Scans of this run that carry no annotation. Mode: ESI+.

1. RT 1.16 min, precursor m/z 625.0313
strong (>30%): 622.0286
medium (5-30%): 477.9880 540.0039 623.0312
weak (<5%): 289.9437 331.9514 393.9706 413.9767 415.9720 455.9866 475.9935 541.0104 558.0175

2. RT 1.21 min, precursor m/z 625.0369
strong (>30%): 622.0295
medium (5-30%): 477.9901 540.0073 623.0316
weak (<5%): 393.9682 413.9772 415.9729 455.9896 475.9943 541.0052 558.0143

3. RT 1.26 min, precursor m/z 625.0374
strong (>30%): 622.0281
medium (5-30%): 477.9856 540.0058 558.0186 623.0316
weak (<5%): 331.9543 393.9706 413.9789 415.9710 455.9848 475.9937 541.0104

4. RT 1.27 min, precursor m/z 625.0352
strong (>30%): 622.0295
medium (5-30%): 477.9921 540.0070 623.0314
weak (<5%): 331.9556 393.9727 415.9779 475.9935 541.0081 558.0207

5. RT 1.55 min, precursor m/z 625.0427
strong (>30%): 622.0285
medium (5-30%): 477.9909 540.0062 623.0310
weak (<5%): 393.9698 413.9745 415.9708 455.9860 475.9976 541.0046 558.0173

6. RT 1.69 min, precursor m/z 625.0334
strong (>30%): 622.0296
medium (5-30%): 477.9904 540.0074 558.0161 623.0323
weak (<5%): 331.9549 351.9591 393.9706 413.9741 415.9752 455.9896 475.9926 541.0063

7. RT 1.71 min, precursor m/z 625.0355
strong (>30%): 622.0279
medium (5-30%): 477.9880 540.0053 558.0156 623.0309
weak (<5%): 331.9537 393.9704 413.9749 415.9744 455.9861 475.9928 541.0076

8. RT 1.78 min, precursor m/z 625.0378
strong (>30%): 622.0308
medium (5-30%): 477.9912 540.0068 623.0343
weak (<5%): 393.9733 415.9723 455.9880 475.9956 541.0105 558.0159

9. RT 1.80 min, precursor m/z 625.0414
strong (>30%): 622.0283
medium (5-30%): 477.9893 540.0059 623.0330
weak (<5%): 393.9669 413.9769 415.9720 455.9841 475.9948 541.0057 558.0193

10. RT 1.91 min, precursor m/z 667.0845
strong (>30%): 622.0292
medium (5-30%): 137.0646 477.9865 540.0084 623.0286 624.0399
weak (<5%): 136.0615

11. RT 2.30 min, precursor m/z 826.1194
strong (>30%): 188.0715 622.0319
medium (5-30%): 189.0744 205.1002 623.0425
weak (<5%): 643.9850

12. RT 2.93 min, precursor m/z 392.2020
strong (>30%): 136.0611
medium (5-30%): 97.0275 110.0712 120.0768 136.0339 137.0577 149.0252 159.0877 214.0936 232.0826 243.0875 307.0744 323.0984 341.1255 359.1320
weak (<5%): 102.9760 116.0331 133.0626 177.0760 178.0720 216.0185 216.0731 225.1456 229.1156 244.0711 298.0425 348.0534 352.0513

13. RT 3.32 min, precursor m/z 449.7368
strong (>30%): 120.0785
medium (5-30%): 95.0621 121.0865 129.1003 142.1055 147.1149 165.0583 166.0583 191.1174 199.1082 212.1433 217.1352 219.1087 230.1483 235.0989 248.1618 255.1487 260.1274 282.1420 315.1547 349.2052 359.1907 361.2454 364.1698 400.8427 410.2384 428.2480 446.2607

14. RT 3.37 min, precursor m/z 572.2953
strong (>30%): 199.1075 227.1013
medium (5-30%): 201.1230 215.1012 228.1040 247.1298 326.1721 344.1355 346.1930 441.2072 572.2947
weak (<5%): 86.0983 127.0920 136.0619 159.0724 179.0677 183.1187 229.1197 241.0900 246.1456 258.1207 407.9804

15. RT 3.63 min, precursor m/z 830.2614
strong (>30%): 129.1015 244.1295
medium (5-30%): 102.0551 106.0474 130.1037 155.0840 183.1504 187.0744 187.1459 211.1440 212.1487 213.0823 217.0811 226.1196 240.1366 242.1880 258.1093 258.1496 274.1072 313.1853 325.1876 337.1496 355.1625 363.1506 373.1624 543.2740 585.2484 619.3116

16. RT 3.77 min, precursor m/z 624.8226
strong (>30%): 622.0278
medium (5-30%): 477.9915 540.0085 558.0161 623.0314
weak (<5%): 129.1012 331.9562 393.9696 413.9764 415.9704 455.9851 475.9937 541.0092

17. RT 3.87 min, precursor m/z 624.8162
strong (>30%): 622.0279
medium (5-30%): 477.9870 540.0058 623.0314
weak (<5%): 393.9681 415.9682 455.9874 475.9946 541.0058 558.0148

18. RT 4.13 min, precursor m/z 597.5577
strong (>30%): 221.1286 226.1528
medium (5-30%): 120.0828 129.1023 155.1128 166.0873 176.1040 177.1066 181.0970 201.0814 201.1193 209.0861 217.0772 219.1304 222.1311 226.1261 249.1204 277.1170 287.0719 287.0970 331.1599 376.1769 422.2458 453.6836 489.6974 553.3405 574.2889
weak (<5%): 277.2747

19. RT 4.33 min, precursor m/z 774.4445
strong (>30%): 480.2790 481.2799
medium (5-30%): 462.2655 463.2562 482.2874 498.2901 499.2921 516.2924 517.2975
weak (<5%): 104.0539 126.0168 223.1476 277.1327 288.1272 337.2472 357.1549 357.2304 450.2700 464.2591 481.1957 481.2390 483.2835 499.2213 500.2168 500.3115 518.3014

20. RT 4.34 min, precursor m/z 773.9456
strong (>30%): 480.2775 481.2820
medium (5-30%): 462.2678 498.2854 499.2903 516.2988
weak (<5%): 126.0232 337.2419 355.2671 463.2730 482.2807 500.2975 517.2971

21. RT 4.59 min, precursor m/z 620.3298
strong (>30%): 477.9880 540.0068 558.0176
medium (5-30%): 289.9446 311.9508 331.9519 351.9569 393.9685 413.9751 415.9731 455.9871 475.9921 541.0070
weak (<5%): 248.9195 268.9881 269.9324 291.9354 292.9244 309.9542 329.9569 333.9396 352.9415 353.9536 354.9376 373.9673 395.9689 457.9791 559.0203

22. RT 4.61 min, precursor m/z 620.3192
strong (>30%): 477.9904 540.0054 558.0178
medium (5-30%): 269.9384 331.9552 351.9576 353.9582 393.9710 413.9767 415.9724 455.9908 457.9827 475.9991 541.0118 559.0133
weak (<5%): 125.9914 204.9737 274.9328 287.9460 289.9402 290.9294 311.9465 329.9539 373.9580 395.9673 414.9612 478.9851 494.0012

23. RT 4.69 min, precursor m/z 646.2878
strong (>30%): 554.2443
medium (5-30%): 129.1030 177.0314 555.2468 556.2469
weak (<5%): 84.0776 102.0496 145.0586 258.1016 294.1775 338.9133 537.1503 557.2399 559.2450 573.2659

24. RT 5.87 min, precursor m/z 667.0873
strong (>30%): 622.0286
medium (5-30%): 129.1009 143.0563 146.0572 167.1232 169.0959 203.1256 214.0983 256.1201 260.1024 266.1926 323.1894 330.1006 383.2572 407.2241 480.1545 539.0433 540.0035 558.0125 623.0298

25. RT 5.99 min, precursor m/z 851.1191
strong (>30%): 437.1930
medium (5-30%): 415.2139 416.2155 438.1961
weak (<5%): 119.0849 417.2194 439.2020

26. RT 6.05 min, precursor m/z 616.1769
strong (>30%): 557.1568 616.1741
medium (5-30%): 110.0738 114.0939 161.9964 226.1223 412.1664 558.0983 558.1645 614.1923

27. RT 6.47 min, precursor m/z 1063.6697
strong (>30%): 104.1058 520.3405 521.3434 544.3397
medium (5-30%): 184.0739 522.3421 542.3155 543.3281 544.2729 545.3422 546.3463 566.3094 623.4401 1061.6440 1063.6691
weak (<5%): 204.0877 256.1287 483.2505 520.2321 521.2174 544.1533 555.2909 567.3241 623.3821 809.2776

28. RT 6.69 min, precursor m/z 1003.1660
strong (>30%): 496.3400 518.3231
medium (5-30%): 104.1070 184.0736 496.2639 497.3426 519.3189 991.6731 992.6735 993.6787
weak (<5%): 85.0452 86.1000 496.2050 498.3495 991.5871 994.6951 1003.1594

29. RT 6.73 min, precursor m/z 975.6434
strong (>30%): 496.3387
medium (5-30%): 104.1077 184.0726 497.3419
weak (<5%): 93.0440 105.1087 197.1291 223.2593 433.4217 459.2494 478.3382 479.3213 496.2366 498.3409 499.3615 502.2745 518.3228 562.2473 568.3223

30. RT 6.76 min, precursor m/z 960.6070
strong (>30%): 184.0722 522.3557
medium (5-30%): 104.1078 185.0842 339.2980 341.2150 438.2946 480.3028 518.3199 523.3539
weak (<5%): 280.1218 319.2329 503.2896

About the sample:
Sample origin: Mus musculus
MS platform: maXis
Preparation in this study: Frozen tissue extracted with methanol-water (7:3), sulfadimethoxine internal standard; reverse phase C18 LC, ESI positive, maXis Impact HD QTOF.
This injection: method: C18 reverse phase, ESI positive, maXis Impact HD; extract: methanol-water (7:3); material: esophagus; health: healthy; background: antibiotic treated (ampicillin, vancomycin, neomycin, metronidazole); treatment: gavage of phenylalanocholic, leucocholic and tyrosocholic acid mix
Study: Antibiotic Mice All Tissue
Tags: Antibiotics, Bile Acids, Mice tissue
Repository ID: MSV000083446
